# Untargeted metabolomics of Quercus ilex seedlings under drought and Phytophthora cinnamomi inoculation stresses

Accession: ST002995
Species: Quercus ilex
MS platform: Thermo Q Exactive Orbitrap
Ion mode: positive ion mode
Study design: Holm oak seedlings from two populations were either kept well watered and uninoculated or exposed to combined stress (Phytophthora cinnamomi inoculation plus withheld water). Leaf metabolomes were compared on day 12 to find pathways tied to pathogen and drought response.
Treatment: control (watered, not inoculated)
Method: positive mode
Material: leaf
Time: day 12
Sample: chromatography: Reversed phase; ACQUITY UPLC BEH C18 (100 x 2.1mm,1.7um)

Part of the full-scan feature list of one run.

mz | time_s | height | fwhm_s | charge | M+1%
541.169 | 371 | 1.3e6 | 3 | - | -
475.178 | 371 | 1.1e6 | 3 | - | -
526.264 | 371 | 1.1e6 | 4 | - | -
483.243 | 371 | 1.1e6 | 3 | - | -
241.036 | 371 | 1.1e6 | 3 | - | -
367.161 | 371 | 3.0e6 | 3 | - | -
505.224 | 371 | 2.9e6 | 4 | 1 | 25
657.250 | 371 | 2.6e6 | 4 | 1 | 35
527.246 | 371 | 2.2e6 | 4 | - | -
535.178 | 371 | 1.7e6 | 6 | - | -
485.199 | 371 | 1.6e6 | 6 | - | -
525.157 | 371 | 1.6e6 | 3 | - | -
463.086 | 371 | 1.5e6 | 3 | - | -
317.029 | 371 | 1.4e6 | 4 | - | -
345.154 | 371 | 1.4e6 | 6 | - | -
401.157 | 371 | 1.2e6 | 4 | - | -
655.257 | 371 | 1.2e6 | 3 | - | -
107.085 | 372 | 8.7e6 | 15 | 1 | 8
545.256 | 372 | 7.7e6 | 4 | 1 | 31
561.251 | 372 | 7.5e6 | 5 | 1 | 28
209.080 | 372 | 5.5e6 | 6 | 1 | 12
339.141 | 372 | 2.2e6 | 5 | - | -
563.339 | 372 | 2.1e6 | 4 | 1 | 25
514.217 | 372 | 1.4e6 | 6 | - | -
265.141 | 373 | 9.5e6 | 4 | 1 | 14
177.163 | 373 | 9.0e6 | 4 | 1 | 13
213.185 | 373 | 8.6e6 | 4 | 1 | 13
397.219 | 373 | 7.7e6 | 4 | 1 | 20
473.199 | 373 | 6.7e6 | 5 | 1 | 23
181.086 | 373 | 5.2e6 | 3 | - | -
195.174 | 373 | 5.0e6 | 4 | - | -
329.159 | 373 | 4.4e6 | 12 | 1 | 17
216.123 | 373 | 4.1e6 | 3 | - | -
213.112 | 373 | 3.7e6 | 3 | - | -
560.269 | 373 | 3.7e6 | 4 | 1 | 25
227.127 | 373 | 3.6e6 | 3 | - | -
195.101 | 373 | 3.5e6 | 3 | - | -
260.185 | 373 | 3.2e6 | 4 | - | -
375.237 | 373 | 2.8e6 | 4 | 1 | 21
345.060 | 373 | 2.7e6 | 3 | - | -
135.080 | 373 | 2.6e6 | 4 | - | -
447.183 | 373 | 2.3e6 | 4 | - | -
539.269 | 373 | 2.3e6 | 4 | - | -
515.246 | 373 | 1.8e6 | 4 | - | -
579.201 | 373 | 1.7e6 | 4 | - | -
291.098 | 373 | 1.7e6 | 6 | - | -
288.216 | 373 | 1.5e6 | 3 | - | -
199.096 | 373 | 1.3e6 | 3 | - | -
541.357 | 373 | 1.2e6 | 5 | - | -
283.048 | 373 | 1.1e6 | 3 | - | -
517.225 | 374 | 5.1e6 | 6 | - | -
411.198 | 374 | 4.1e6 | 6 | - | -
211.095 | 374 | 2.5e6 | 6 | - | -
220.130 | 374 | 1.3e6 | 3 | - | -
217.143 | 374 | 1.2e6 | 4 | - | -
198.149 | 374 | 1.2e6 | 3 | - | -
539.173 | 374 | 1.1e6 | 3 | - | -
227.164 | 375 | 7.4e6 | 4 | 1 | 15
249.146 | 375 | 7.2e6 | 4 | 1 | 15
463.325 | 375 | 6.9e6 | 3 | 1 | 24
399.271 | 375 | 4.7e6 | 5 | 1 | 23
165.091 | 375 | 4.5e6 | 5 | - | -
471.219 | 375 | 4.4e6 | 14 | 1 | 23
441.343 | 375 | 4.0e6 | 3 | 1 | 27
461.198 | 375 | 2.5e6 | 5 | - | -
699.282 | 375 | 1.6e6 | 4 | 1 | 38
389.216 | 375 | 1.1e6 | 4 | - | -
207.138 | 376 | 1.0e7 | 5 | 1 | 12
473.339 | 376 | 7.1e6 | 3 | 2 | 61
109.101 | 376 | 6.5e6 | 5 | - | -
396.801 | 376 | 5.8e6 | 4 | 2 | 47
247.130 | 376 | 3.2e6 | 4 | - | -
189.127 | 376 | 1.7e6 | 5 | - | -
252.093 | 376 | 1.4e6 | 5 | - | -
529.225 | 376 | 1.3e6 | 3 | - | -
483.221 | 376 | 1.2e6 | 3 | - | -
453.173 | 376 | 1.1e6 | 6 | - | -
333.190 | 376 | 8.5e6 | 4 | 1 | 17
165.127 | 376 | 7.3e6 | 4 | 1 | 12
350.217 | 376 | 6.4e6 | 4 | 1 | 19
575.266 | 376 | 6.2e6 | 3 | 1 | 26
223.132 | 376 | 6.1e6 | 4 | - | -
171.138 | 376 | 5.3e6 | 5 | - | -
465.232 | 376 | 5.1e6 | 10 | 1 | 23
356.254 | 376 | 4.2e6 | 3 | - | -
404.227 | 376 | 3.3e6 | 3 | - | -
477.211 | 376 | 2.9e6 | 7 | 1 | 23
378.248 | 376 | 2.6e6 | 3 | - | -
553.284 | 376 | 2.3e6 | 4 | - | -
507.222 | 376 | 2.2e6 | 11 | 1 | 31
503.245 | 376 | 2.2e6 | 3 | - | -
495.242 | 376 | 1.9e6 | 5 | - | -
315.180 | 376 | 1.8e6 | 5 | - | -
475.214 | 376 | 1.7e6 | 3 | - | -
482.258 | 376 | 1.6e6 | 4 | - | -
571.235 | 376 | 1.4e6 | 5 | - | -
285.169 | 376 | 1.4e6 | 4 | - | -
421.146 | 376 | 1.3e6 | 5 | - | -
459.201 | 376 | 1.3e6 | 4 | - | -
179.143 | 376 | 1.1e6 | 4 | - | -
481.263 | 376 | 1.1e6 | 4 | - | -
417.142 | 376 | 1.1e6 | 5 | - | -
147.044 | 377 | 4.8e6 | 5 | - | -
309.097 | 377 | 2.3e6 | 5 | - | -
179.070 | 377 | 2.2e6 | 14 | - | -
93.070 | 377 | 2.1e6 | 4 | - | -
371.148 | 377 | 1.6e6 | 10 | - | -
549.253 | 377 | 1.3e6 | 5 | - | -
233.117 | 377 | 1.1e6 | 4 | - | -
188.164 | 378 | 6.5e6 | 4 | 1 | 10
269.069 | 378 | 2.1e6 | 5 | - | -
91.448 | 378 | 1.3e6 | 3 | - | -
362.241 | 379 | 8.8e6 | 4 | 2 | 51
75.500 | 379 | 7.9e6 | 2 | - | -
696.537 | 379 | 7.7e6 | 4 | 1 | 38
77.943 | 379 | 6.4e6 | 4 | - | -
75.499 | 379 | 6.2e6 | 4 | - | -
77.941 | 379 | 5.3e6 | 5 | - | -
366.714 | 379 | 4.6e6 | 4 | 2 | 68
724.568 | 379 | 4.6e6 | 4 | 1 | 40
368.219 | 379 | 3.7e6 | 4 | 2 | 48
340.782 | 379 | 2.6e6 | 4 | - | -
382.728 | 379 | 2.6e6 | 4 | 2 | 58
85.064 | 379 | 2.5e6 | 4 | - | -
114.091 | 379 | 2.3e6 | 3 | - | -
255.090 | 379 | 1.9e6 | 5 | - | -
717.466 | 379 | 1.9e6 | 4 | 1 | 50
369.216 | 379 | 1.6e6 | 4 | - | -
371.215 | 379 | 1.4e6 | 3 | - | -
523.274 | 379 | 1.1e6 | 5 | - | -
211.130 | 379 | 3.0e6 | 4 | - | -
401.159 | 379 | 2.7e6 | 4 | 1 | 31
229.179 | 379 | 2.2e6 | 5 | - | -
419.170 | 379 | 1.7e6 | 5 | - | -
331.254 | 379 | 1.6e6 | 4 | - | -
75.610 | 379 | 1.6e6 | 4 | - | -
390.248 | 379 | 1.2e6 | 4 | - | -
265.107 | 379 | 1.1e6 | 7 | - | -
253.143 | 380 | 4.9e6 | 4 | - | -
271.154 | 380 | 2.8e6 | 4 | - | -
306.191 | 380 | 2.4e6 | 3 | - | -
239.164 | 380 | 1.8e6 | 3 | - | -
78.053 | 380 | 1.6e6 | 5 | - | -
235.132 | 380 | 1.5e6 | 6 | - | -
491.118 | 381 | 2.7e6 | 3 | - | -
371.206 | 381 | 2.3e6 | 4 | - | -
531.276 | 381 | 2.2e6 | 3 | - | -
287.055 | 381 | 1.1e6 | 4 | - | -
191.143 | 382 | 7.4e6 | 4 | 1 | 15
669.272 | 382 | 3.4e6 | 4 | - | -
253.177 | 382 | 2.2e6 | 4 | - | -
393.188 | 382 | 1.8e6 | 6 | - | -
514.217 | 382 | 1.2e6 | 4 | - | -
565.225 | 383 | 8.5e6 | 4 | 1 | 28
529.261 | 383 | 7.4e6 | 4 | 1 | 29
413.214 | 383 | 5.2e6 | 4 | 1 | 22
447.183 | 383 | 4.3e6 | 6 | 1 | 21
247.130 | 383 | 2.3e6 | 5 | - | -
731.503 | 383 | 2.0e6 | 3 | - | -
449.237 | 383 | 2.0e6 | 5 | - | -
567.204 | 383 | 1.8e6 | 4 | - | -
295.102 | 383 | 1.8e6 | 4 | - | -
339.251 | 383 | 1.6e6 | 6 | 2 | 42
431.227 | 383 | 1.3e6 | 4 | - | -
515.245 | 383 | 6.3e6 | 3 | 1 | 25
323.258 | 383 | 5.9e6 | 3 | 1 | 18
389.159 | 383 | 4.8e6 | 5 | 1 | 23
524.306 | 383 | 4.7e6 | 4 | 1 | 24
595.235 | 383 | 3.5e6 | 4 | - | -
489.230 | 383 | 2.6e6 | 5 | 1 | 23
625.246 | 383 | 2.0e6 | 4 | 1 | 37
509.163 | 383 | 1.9e6 | 3 | - | -
473.199 | 383 | 1.4e6 | 3 | - | -
589.246 | 383 | 1.4e6 | 4 | - | -
407.169 | 383 | 1.2e6 | 3 | - | -
513.230 | 383 | 1.2e6 | 5 | - | -
305.247 | 383 | 1.2e6 | 4 | - | -
385.183 | 383 | 1.2e6 | 11 | - | -
429.151 | 383 | 1.1e6 | 3 | - | -
563.209 | 383 | 1.1e6 | 8 | - | -
590.280 | 383 | 1.1e6 | 3 | - | -
251.161 | 384 | 8.6e6 | 5 | 1 | 13
427.193 | 384 | 6.1e6 | 6 | - | -
571.235 | 384 | 2.3e6 | 5 | 1 | 26
267.156 | 384 | 1.7e6 | 5 | - | -
274.237 | 384 | 1.5e6 | 3 | - | -
335.133 | 384 | 1.3e6 | 9 | - | -
145.086 | 384 | 1.1e6 | 6 | - | -
183.138 | 384 | 1.1e6 | 5 | - | -
521.199 | 385 | 3.4e6 | 4 | 1 | 29
639.240 | 385 | 3.3e6 | 3 | - | -
357.188 | 385 | 2.8e6 | 3 | - | -
597.212 | 385 | 2.6e6 | 2 | - | -
523.178 | 385 | 2.5e6 | 3 | - | -
211.130 | 385 | 2.3e6 | 5 | - | -
563.339 | 385 | 2.3e6 | 5 | 1 | 30
518.223 | 385 | 1.2e6 | 3 | 1 | 49
561.232 | 385 | 1.2e6 | 4 | - | -
509.258 | 386 | 7.0e6 | 3 | 1 | 24
179.179 | 386 | 6.0e6 | 3 | - | -
